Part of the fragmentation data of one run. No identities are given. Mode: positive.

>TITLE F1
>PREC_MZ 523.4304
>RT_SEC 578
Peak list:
83.077:147, 95.078:295,
97.057:170, 97.093:97,
109.094:157, 111.108:113,
124.111:104, 136.999:101,
137.120:103, 151.136:221,
152.139:113, 157.146:120,
201.116:110, 207.193:193,
240.089:94, 270.132:101,
293.199:131, 381.050:104,
459.148:108, 475.229:97,
479.307:147, 481.233:157,
482.237:115, 507.389:311,
517.383:99, 520.377:99,
521.347:95, 523.430:999

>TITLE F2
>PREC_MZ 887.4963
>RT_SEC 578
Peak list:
117.080:46, 217.122:35,
233.154:41, 259.156:36,
299.233:67, 301.249:45,
323.184:36, 329.158:34,
432.750:34, 438.247:30,
448.746:38, 452.222:38,
468.269:31, 496.799:34,
510.287:31, 554.337:35,
587.781:32, 641.365:30,
645.298:84, 646.294:91,
647.307:35, 649.815:31,
671.370:30, 795.480:40,
837.534:34, 885.514:32,
885.964:38, 887.498:999

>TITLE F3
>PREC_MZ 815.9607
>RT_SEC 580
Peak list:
80.047:86, 102.055:94,
117.073:116, 124.066:148,
144.055:82, 146.077:88,
149.068:76, 157.086:86,
187.102:79, 249.804:78,
254.108:81, 312.118:82,
352.186:75, 368.188:92,
380.198:118, 438.725:135,
467.242:88, 467.761:84,
493.261:78, 563.295:102,
600.982:89, 610.680:84,
612.836:118, 632.425:81,
783.925:78, 795.458:84,
814.458:140, 815.964:999

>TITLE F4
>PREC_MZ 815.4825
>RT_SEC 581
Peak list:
124.070:74, 130.085:72,
153.091:84, 166.074:71,
186.106:99, 190.104:84,
228.790:93, 233.791:76,
323.072:74, 338.033:71,
391.230:73, 467.258:99,
496.293:72, 497.814:78,
508.600:72, 525.299:81,
525.815:75, 551.319:75,
583.339:110, 584.323:106,
584.379:74, 628.343:74,
699.408:78, 775.206:78,
783.444:73, 804.430:89,
813.238:112, 815.482:999

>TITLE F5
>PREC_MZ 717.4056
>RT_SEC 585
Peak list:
95.078:49, 97.092:48,
109.090:50, 115.064:48,
124.068:53, 151.136:41,
175.115:44, 176.976:53,
194.986:999, 195.990:120,
373.204:56, 397.226:51,
408.220:48, 447.261:43,
523.423:125, 524.431:52,
563.408:45, 641.384:49,
717.407:221

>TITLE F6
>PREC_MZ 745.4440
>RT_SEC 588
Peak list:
57.944:62, 137.092:67,
150.059:66, 153.095:64,
175.104:66, 186.103:111,
194.987:999, 195.990:107,
261.819:66, 267.143:61,
409.233:80, 409.726:66,
467.277:109, 467.778:69,
473.945:77, 475.215:74,
477.398:62, 511.294:68,
525.310:134, 551.328:92,
552.467:129, 615.326:62,
641.876:67, 719.416:70,
742.114:88, 743.195:73,
743.451:70, 745.438:95

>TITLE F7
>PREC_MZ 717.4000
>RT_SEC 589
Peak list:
151.135:50, 194.986:999,
195.988:94, 377.215:75,
467.272:61, 523.420:227,
524.426:108, 545.403:80,
546.405:59, 699.413:44,
717.405:151

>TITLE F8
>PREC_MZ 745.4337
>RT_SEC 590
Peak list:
108.079:79, 157.103:103,
166.113:81, 175.103:98,
176.977:79, 194.984:999,
195.129:134, 195.993:165,
243.139:76, 291.191:136,
380.202:107, 409.238:96,
438.251:101, 467.268:110,
496.293:79, 497.763:76,
505.292:131, 525.301:117,
551.460:124, 552.437:88,
554.316:115, 555.816:95,
566.685:80, 570.790:76,
573.428:156, 640.865:105,
743.179:100, 745.427:232

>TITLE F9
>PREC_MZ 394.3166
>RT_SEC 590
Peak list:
134.086:152, 135.089:10,
282.203:6, 322.230:40,
323.238:36, 324.236:11,
356.229:7, 379.283:9,
394.317:999

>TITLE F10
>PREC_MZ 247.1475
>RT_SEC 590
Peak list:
62.949:62, 66.990:102,
96.052:110, 104.039:79,
107.051:153, 123.074:70,
124.077:999, 125.077:86,
125.097:80, 145.835:76,
148.075:415, 149.079:156,
150.057:105, 150.191:68,
151.130:94, 165.104:176,
167.193:57, 169.030:71,
172.068:93, 175.061:91,
175.090:65, 178.062:76,
188.107:71, 189.109:71,
206.143:93, 228.208:80,
231.141:63, 232.130:93

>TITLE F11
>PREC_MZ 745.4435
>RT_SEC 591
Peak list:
102.058:116, 113.125:66,
115.068:99, 133.073:68,
146.080:67, 153.089:103,
157.095:74, 164.084:74,
177.100:77, 183.092:73,
194.987:999, 195.989:75,
233.155:116, 376.868:67,
380.214:98, 409.732:75,
438.256:98, 447.258:94,
467.267:66, 467.768:90,
474.286:75, 504.264:68,
551.461:142, 697.412:83,
734.533:70, 742.443:79,
743.451:79, 745.432:156

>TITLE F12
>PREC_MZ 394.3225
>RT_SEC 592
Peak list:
106.060:11, 119.064:7,
134.088:187, 135.092:18,
322.232:37, 323.239:29,
324.243:8, 394.322:999

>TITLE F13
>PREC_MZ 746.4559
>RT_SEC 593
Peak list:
87.061:106, 109.066:100,
129.081:129, 176.989:89,
194.991:999, 196.992:95,
223.089:89, 380.221:181,
409.262:106, 438.259:87,
453.351:87, 458.100:101,
463.014:105, 525.311:120,
551.462:252, 563.583:92,
583.837:88, 621.381:117,
626.034:97, 639.359:87,
670.926:120, 703.780:88,
710.425:100, 722.669:88,
737.446:99, 741.434:89,
743.200:88, 746.450:284

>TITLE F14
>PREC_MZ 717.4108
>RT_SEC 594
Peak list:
95.084:56, 175.118:58,
194.988:999, 195.992:50,
258.156:53, 273.813:50,
313.165:63, 380.221:89,
410.744:50, 431.243:74,
435.222:55, 447.264:50,
490.275:60, 496.276:50,
497.290:65, 506.966:73,
523.430:184, 524.435:119,
525.434:94, 545.419:93,
550.674:54, 554.333:73,
554.836:53, 584.852:55,
646.376:55, 698.086:58,
699.420:60, 717.412:328

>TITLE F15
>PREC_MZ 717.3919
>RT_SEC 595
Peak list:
87.035:52, 115.063:89,
117.081:55, 176.975:69,
194.983:999, 195.985:69,
228.795:41, 305.173:42,
380.710:56, 409.230:69,
410.217:42, 431.242:45,
466.246:41, 523.418:136,
524.417:118, 545.296:43,
545.397:69, 554.307:50,
563.306:44, 572.327:48,
584.974:42, 612.852:48,
674.126:42, 705.993:40,
717.392:152

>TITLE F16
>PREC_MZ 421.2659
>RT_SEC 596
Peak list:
135.099:67, 136.064:61,
146.971:65, 149.005:68,
154.996:58, 172.123:72,
181.929:70, 195.084:68,
202.215:68, 205.992:61,
245.123:58, 253.317:59,
265.084:69, 288.199:62,
301.109:60, 309.148:204,
310.151:58, 315.083:78,
323.119:72, 340.105:60,
353.147:62, 365.208:363,
366.208:144, 377.088:61,
379.210:59, 385.722:60,
419.266:59, 421.265:999

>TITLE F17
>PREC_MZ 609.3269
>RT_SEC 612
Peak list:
111.076:106, 132.973:148,
139.051:120, 157.087:130,
177.084:116, 198.094:109,
198.990:107, 229.172:104,
242.818:113, 273.103:111,
273.915:111, 275.048:104,
277.175:115, 291.791:145,
325.170:132, 342.952:100,
389.199:106, 409.211:116,
438.229:190, 441.101:107,
447.226:107, 450.262:104,
474.569:104, 497.265:120,
554.291:111, 584.950:115,
607.304:132, 609.326:999

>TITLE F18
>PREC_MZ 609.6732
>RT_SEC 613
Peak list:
84.068:162, 118.074:144,
123.025:144, 124.062:132,
136.044:126, 163.896:126,
166.072:136, 186.102:132,
199.252:134, 211.061:173,
273.019:128, 279.076:122,
284.777:116, 305.829:152,
309.242:146, 313.169:164,
319.142:126, 322.671:154,
353.276:118, 380.196:258,
437.243:181, 445.227:118,
446.225:185, 458.754:126,
543.177:120, 554.299:130,
604.379:142, 609.671:999

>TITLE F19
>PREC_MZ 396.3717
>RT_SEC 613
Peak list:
97.106:108, 125.082:132,
129.048:128, 133.085:135,
134.080:164, 135.099:114,
144.119:371, 149.044:117,
163.048:103, 164.080:139,
165.041:124, 165.957:103,
186.163:103, 193.804:108,
206.093:162, 229.107:114,
243.055:107, 297.159:108,
322.210:108, 327.869:105,
355.132:114, 355.199:124,
370.224:108, 379.269:276,
380.264:174, 394.124:112,
394.301:409, 396.370:999

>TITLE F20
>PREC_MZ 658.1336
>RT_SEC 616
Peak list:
87.043:559, 95.089:692,
149.086:559, 150.105:629,
164.100:653, 169.106:676,
186.136:999, 189.119:637,
195.007:716, 247.833:668,
255.175:598, 299.833:653,
314.204:598, 331.220:755,
332.885:559, 372.772:660,
389.260:637, 433.296:826,
466.299:613, 487.338:850,
509.860:716, 518.862:660,
554.893:794, 605.441:613,
612.427:731, 612.480:755,
641.942:857, 644.130:613

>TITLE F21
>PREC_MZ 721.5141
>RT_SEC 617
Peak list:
87.043:229, 111.121:185,
116.091:191, 117.097:317,
137.138:196, 192.792:201,
195.010:556, 196.018:445,
210.124:201, 212.134:198,
215.151:425, 228.827:188,
380.255:185, 408.759:196,
445.766:188, 447.315:196,
453.547:185, 454.975:196,
467.325:304, 469.657:196,
469.989:185, 487.672:216,
497.355:268, 509.846:198,
545.380:201, 551.519:360,
718.483:263, 721.506:999

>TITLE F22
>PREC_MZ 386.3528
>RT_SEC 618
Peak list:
107.088:72, 141.055:58,
145.107:58, 147.123:55,
158.973:85, 179.881:57,
194.107:70, 205.193:62,
206.094:59, 213.029:62,
215.138:56, 229.128:70,
236.103:78, 243.125:56,
255.069:61, 272.210:62,
306.783:66, 316.207:74,
324.325:63, 341.223:75,
352.997:76, 356.299:59,
356.400:77, 367.336:72,
378.948:56, 384.251:60,
384.345:125, 386.354:999

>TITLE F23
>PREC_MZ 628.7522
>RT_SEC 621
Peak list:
97.062:118, 109.096:133,
117.089:150, 130.156:103,
249.100:118, 291.228:109,
316.141:103, 438.279:129,
496.312:103, 506.330:168,
545.352:105, 546.360:123,
554.362:112, 554.863:178,
563.357:148, 588.328:109,
606.750:166, 609.415:127,
611.411:123, 622.411:116,
625.301:144, 626.803:114,
626.855:122, 627.248:187,
628.753:999

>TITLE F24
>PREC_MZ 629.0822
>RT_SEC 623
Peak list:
89.058:99, 115.074:173,
117.086:152, 136.087:86,
162.996:73, 255.158:91,
284.178:95, 320.052:91,
351.773:88, 357.133:80,
409.754:82, 410.249:83,
427.256:76, 448.282:86,
467.342:78, 467.800:97,
501.415:80, 505.333:83,
525.339:78, 525.836:75,
553.849:86, 554.362:146,
604.732:82, 611.895:90,
621.413:79, 629.075:999

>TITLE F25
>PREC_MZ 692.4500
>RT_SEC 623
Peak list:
80.055:206, 140.072:178,
146.081:178, 177.115:183,
183.103:187, 215.137:274,
307.691:201, 313.191:190,
350.213:178, 351.207:208,
406.240:206, 409.273:197,
429.275:402, 438.273:201,
496.314:297, 507.845:181,
523.448:222, 533.843:194,
583.390:215, 583.885:251,
591.373:261, 620.897:254,
649.412:217, 670.938:231,
678.940:210, 679.451:185,
689.846:203, 692.453:999

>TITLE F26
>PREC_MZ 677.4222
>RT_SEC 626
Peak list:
102.066:112, 124.071:214,
151.078:108, 172.098:125,
186.115:115, 202.786:111,
217.140:132, 233.134:134,
302.183:121, 305.895:145,
313.182:125, 364.227:129,
366.705:114, 389.228:161,
423.999:134, 467.376:134,
473.957:112, 492.532:129,
511.955:109, 525.323:177,
540.313:115, 554.343:149,
583.860:172, 617.002:123,
641.892:109, 675.383:237,
675.604:138, 677.423:999

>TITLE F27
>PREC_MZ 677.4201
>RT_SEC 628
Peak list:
90.968:171, 102.062:181,
109.085:191, 117.084:292,
132.979:174, 146.083:196,
147.096:188, 166.075:230,
186.114:183, 197.768:228,
217.115:208, 343.194:250,
351.209:183, 395.737:179,
409.752:174, 424.242:183,
447.292:243, 459.371:238,
464.129:181, 496.307:218,
496.808:298, 505.317:186,
536.657:179, 669.161:188,
670.425:174, 675.454:213,
675.620:203, 677.418:999

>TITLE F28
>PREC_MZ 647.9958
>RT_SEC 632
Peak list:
80.038:134, 124.060:127,
131.062:115, 186.092:132,
219.087:139, 244.119:186,
292.170:189, 314.158:112,
380.174:112, 399.184:112,
409.699:201, 435.204:132,
447.221:211, 467.746:129,
467.892:129, 487.242:157,
496.233:176, 505.255:134,
518.980:113, 525.246:176,
554.273:149, 554.770:120,
583.788:193, 584.289:213,
632.814:161, 640.309:130,
641.329:238, 647.995:999

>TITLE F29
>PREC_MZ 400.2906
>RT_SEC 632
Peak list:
130.074:45, 133.079:54,
134.979:44, 151.092:51,
172.109:47, 186.857:52,
213.019:46, 224.084:51,
225.127:49, 236.065:57,
246.139:48, 251.066:43,
255.012:47, 268.017:48,
285.199:45, 288.103:44,
298.002:44, 301.039:57,
344.246:48, 354.426:57,
355.157:66, 363.005:45,
379.254:75, 380.248:67,
385.262:102, 385.319:46,
387.742:47, 400.290:999

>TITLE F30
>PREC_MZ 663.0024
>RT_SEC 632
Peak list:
123.061:186, 146.070:166,
175.106:211, 184.087:171,
245.077:171, 291.192:156,
370.286:169, 380.173:181,
401.196:156, 402.204:166,
415.866:196, 460.504:156,
467.230:181, 467.728:164,
546.626:156, 560.586:171,
603.314:166, 608.196:166,
621.318:191, 659.358:450,
660.135:201, 660.355:614,
660.712:156, 661.345:219,
661.354:191, 663.006:999

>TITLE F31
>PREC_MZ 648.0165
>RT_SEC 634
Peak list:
102.054:71, 115.062:90,
124.068:123, 139.068:65,
233.138:74, 331.163:89,
371.196:69, 389.200:119,
409.206:80, 429.221:92,
435.235:104, 438.232:91,
447.230:121, 447.290:76,
467.239:81, 495.751:71,
496.271:108, 497.266:64,
504.254:65, 505.261:82,
516.260:61, 525.780:90,
528.248:67, 531.611:66,
554.795:106, 555.299:107,
570.631:65, 648.018:999

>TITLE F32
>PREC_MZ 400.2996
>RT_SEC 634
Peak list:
135.028:82, 165.051:73,
172.109:61, 175.064:52,
195.084:49, 210.056:62,
217.071:52, 221.191:52,
226.084:61, 228.163:51,
244.045:48, 245.098:64,
265.004:53, 273.103:58,
285.222:68, 297.113:56,
309.140:60, 326.085:51,
341.155:59, 355.172:50,
357.159:54, 358.123:51,
380.270:54, 381.265:111,
382.274:53, 384.271:64,
385.278:57, 400.302:999

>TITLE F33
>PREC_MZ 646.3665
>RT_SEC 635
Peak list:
156.976:377, 157.085:478,
175.111:420, 186.102:611,
215.109:563, 351.178:765,
351.670:383, 372.096:399,
372.219:388, 389.198:531,
390.200:377, 396.886:399,
408.711:739, 409.223:569,
416.214:409, 436.901:430,
438.224:999, 447.233:611,
459.251:383, 478.229:409,
496.257:978, 505.262:595,
545.624:393, 560.277:414,
583.308:462, 612.825:452,
621.338:749, 641.345:494

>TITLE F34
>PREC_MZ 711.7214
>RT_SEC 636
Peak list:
87.029:101, 109.060:107,
124.067:103, 137.934:118,
157.080:101, 172.079:101,
352.185:107, 383.957:101,
405.182:149, 409.708:156,
418.213:100, 422.737:104,
422.966:110, 467.250:103,
496.241:115, 527.611:104,
579.297:124, 673.061:121,
699.371:122, 707.548:121,
708.871:104, 709.164:111,
709.385:242, 709.649:225,
709.795:100, 709.889:260,
710.139:237, 711.719:999

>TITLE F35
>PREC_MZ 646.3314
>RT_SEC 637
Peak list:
97.047:587, 108.071:434,
117.068:999, 131.061:395,
168.080:401, 173.080:417,
178.073:401, 244.133:406,
371.177:401, 389.178:577,
435.536:708, 438.704:406,
445.880:412, 447.208:472,
449.446:412, 459.753:494,
467.220:478, 474.211:401,
495.720:489, 506.578:445,
554.179:478, 562.601:395,
583.291:741, 594.676:439,
612.309:587, 622.304:494,
627.253:406, 641.336:664

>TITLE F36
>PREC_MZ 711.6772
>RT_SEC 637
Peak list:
102.044:139, 149.067:133,
175.101:183, 249.865:144,
273.138:158, 299.796:131,
337.118:137, 388.670:213,
389.178:162, 409.681:204,
409.870:131, 429.196:131,
439.210:130, 447.205:169,
455.217:131, 467.225:252,
479.859:153, 495.742:148,
525.260:185, 621.294:142,
679.331:144, 709.337:558,
709.596:370, 709.844:338,
709.964:130, 710.097:183,
710.142:131, 711.678:999

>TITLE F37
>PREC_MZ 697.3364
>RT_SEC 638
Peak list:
117.069:275, 322.395:199,
339.147:194, 342.657:238,
343.151:166, 351.159:430,
380.168:185, 389.174:220,
406.861:166, 409.192:206,
438.208:192, 438.698:194,
454.217:208, 467.730:250,
474.229:201, 493.236:407,
493.572:199, 525.246:234,
568.272:171, 581.277:203,
582.284:171, 599.925:176,
641.815:208, 663.076:203,
686.101:190, 694.970:171,
695.814:187, 697.338:999

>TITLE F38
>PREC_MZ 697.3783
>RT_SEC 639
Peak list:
83.976:133, 87.030:124,
140.057:136, 168.084:292,
255.024:128, 305.839:145,
342.173:124, 349.163:126,
366.671:133, 375.697:145,
376.214:124, 381.200:128,
400.211:154, 435.231:138,
438.235:156, 473.909:192,
505.259:182, 512.948:128,
537.943:224, 549.298:124,
555.315:128, 583.324:128,
616.729:126, 641.336:220,
656.361:196, 680.735:129,
697.379:999

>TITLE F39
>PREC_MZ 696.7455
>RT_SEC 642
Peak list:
77.060:137, 115.064:305,
124.073:148, 140.056:169,
157.087:273, 175.118:137,
233.158:192, 247.815:148,
377.884:134, 388.699:134,
389.223:382, 423.228:231,
427.825:176, 435.244:167,
445.931:137, 447.257:143,
487.288:176, 493.513:136,
525.316:141, 563.335:136,
583.368:189, 583.569:159,
598.365:187, 603.352:145,
612.371:208, 670.882:210,
694.147:155, 696.741:999

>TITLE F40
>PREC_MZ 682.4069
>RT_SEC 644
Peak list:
186.107:205, 190.105:207,
233.162:230, 342.688:160,
371.200:257, 375.202:197,
380.215:205, 390.223:222,
396.881:176, 408.236:178,
409.233:203, 409.728:193,
431.255:280, 438.256:220,
447.265:236, 461.749:180,
496.286:174, 509.429:211,
525.314:187, 551.678:178,
554.328:189, 554.823:197,
584.411:164, 621.361:207,
668.710:164, 670.408:218,
680.810:199, 682.409:999

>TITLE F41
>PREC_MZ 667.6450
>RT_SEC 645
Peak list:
117.086:76, 124.056:73,
133.080:68, 157.061:71,
158.928:93, 168.073:72,
186.083:131, 244.112:92,
269.233:69, 273.132:72,
322.137:82, 371.158:144,
380.662:103, 388.148:68,
389.171:136, 424.189:72,
430.191:70, 437.195:81,
460.869:70, 467.708:72,
483.894:72, 496.219:85,
501.208:70, 516.236:106,
554.263:97, 599.253:101,
649.800:67, 667.646:999

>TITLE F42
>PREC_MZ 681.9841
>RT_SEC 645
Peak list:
80.034:97, 175.087:102,
291.149:94, 306.135:109,
343.135:169, 350.141:92,
381.178:93, 409.177:153,
410.183:168, 438.196:143,
441.194:96, 449.208:120,
467.208:130, 489.731:145,
496.222:128, 496.715:143,
505.237:139, 525.235:112,
533.888:92, 545.655:98,
547.256:140, 562.579:94,
619.942:96, 621.277:148,
622.292:101, 641.791:235,
652.062:98, 681.983:999

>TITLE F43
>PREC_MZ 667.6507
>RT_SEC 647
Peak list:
87.044:53, 99.061:49,
102.049:85, 151.062:37,
177.090:43, 267.113:41,
273.116:40, 319.133:39,
331.144:42, 355.907:45,
379.238:39, 391.832:40,
400.184:40, 438.197:47,
444.878:38, 467.211:138,
554.248:53, 564.259:42,
612.280:56, 619.604:38,
622.051:38, 639.961:54,
665.799:40, 667.648:999

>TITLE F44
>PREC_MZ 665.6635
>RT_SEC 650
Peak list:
87.026:624, 108.065:519,
124.054:486, 169.067:460,
315.114:611, 331.150:664,
351.151:460, 353.173:447,
371.669:513, 380.175:999,
380.669:473, 389.168:480,
413.160:513, 447.204:453,
467.214:598, 525.215:453,
525.254:815, 640.307:473,
640.851:460, 653.355:526,
660.881:598, 662.828:447,
663.055:453, 663.570:526,
664.034:559

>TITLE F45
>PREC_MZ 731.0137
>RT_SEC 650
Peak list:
89.043:199, 343.156:244,
358.159:215, 389.165:228,
396.163:191, 409.850:184,
422.824:231, 438.716:205,
446.262:202, 454.539:231,
461.195:205, 488.567:178,
488.897:189, 497.229:323,
518.235:194, 525.248:181,
530.241:181, 531.909:215,
540.224:181, 554.255:181,
591.271:257, 599.932:225,
686.646:184, 688.074:215,
718.541:178, 727.933:178,
728.159:178, 731.014:999

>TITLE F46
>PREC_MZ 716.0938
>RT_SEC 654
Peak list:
117.083:212, 146.083:150,
194.988:344, 205.094:166,
233.152:240, 262.135:160,
377.895:216, 389.227:174,
408.224:214, 409.238:220,
415.902:162, 419.242:234,
439.269:178, 467.272:353,
505.291:146, 512.296:146,
532.650:176, 540.749:152,
583.855:180, 645.124:156,
668.065:168, 668.418:156,
670.400:196, 695.915:176,
712.382:262, 713.413:150,
713.678:156, 716.094:999

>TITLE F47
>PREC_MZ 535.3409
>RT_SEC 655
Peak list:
161.068:108, 164.044:96,
183.074:128, 231.097:120,
232.104:88, 251.132:90,
263.095:96, 285.314:126,
293.174:88, 299.209:96,
301.221:98, 302.222:128,
319.120:94, 324.087:96,
339.186:92, 341.338:124,
368.978:140, 396.236:90,
401.090:128, 449.237:96,
473.335:90, 480.424:114,
482.509:90, 494.358:106,
495.141:92, 510.317:90,
524.662:90, 535.340:999

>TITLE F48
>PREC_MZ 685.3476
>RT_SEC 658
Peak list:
108.073:62, 117.077:55,
244.133:75, 255.130:92,
267.137:65, 313.169:55,
321.662:62, 331.171:62,
358.185:56, 380.701:77,
397.205:68, 408.729:55,
409.213:67, 409.794:59,
435.317:58, 445.228:92,
458.235:82, 479.001:55,
513.266:60, 525.957:65,
527.262:89, 554.288:85,
583.315:131, 615.345:60,
633.000:68, 670.161:60,
683.360:82, 685.348:999

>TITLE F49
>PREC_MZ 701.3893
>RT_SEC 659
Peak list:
81.020:99, 331.177:99,
351.177:81, 380.686:97,
408.757:83, 416.225:83,
438.236:98, 449.234:99,
505.274:86, 551.646:85,
554.294:117, 583.315:141,
583.803:86, 586.635:86,
611.825:86, 612.328:117,
641.854:148, 642.104:86,
687.892:108, 688.619:106,
697.635:93, 698.352:92,
698.770:89, 698.865:139,
699.126:151, 699.628:145,
699.866:100, 701.384:999

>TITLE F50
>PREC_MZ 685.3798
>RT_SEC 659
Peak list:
80.047:66, 89.051:74,
117.085:99, 124.071:60,
201.116:62, 253.111:67,
286.131:57, 313.173:61,
389.224:67, 400.237:137,
400.742:57, 405.231:56,
409.229:62, 430.253:72,
438.236:80, 467.270:122,
467.771:96, 503.282:58,
525.320:85, 525.987:77,
682.645:61, 682.988:56,
683.377:71, 685.378:999

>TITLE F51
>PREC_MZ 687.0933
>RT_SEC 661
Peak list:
102.065:35, 117.081:53,
157.097:40, 186.111:41,
322.183:39, 331.193:36,
346.796:36, 380.233:42,
409.252:35, 438.262:34,
445.946:39, 467.287:60,
467.782:51, 496.293:59,
545.347:36, 554.332:44,
583.352:35, 640.426:34,
641.894:45, 685.392:414,
687.093:999

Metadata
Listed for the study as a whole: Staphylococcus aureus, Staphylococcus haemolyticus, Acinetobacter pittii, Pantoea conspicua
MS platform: maXis
Sample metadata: method: C18 reversed phase, positive mode, maXis Impact; material: bacterial isolate extract; extract: 50% methanol
Study: Metabolome vs Metagenome Project
Repository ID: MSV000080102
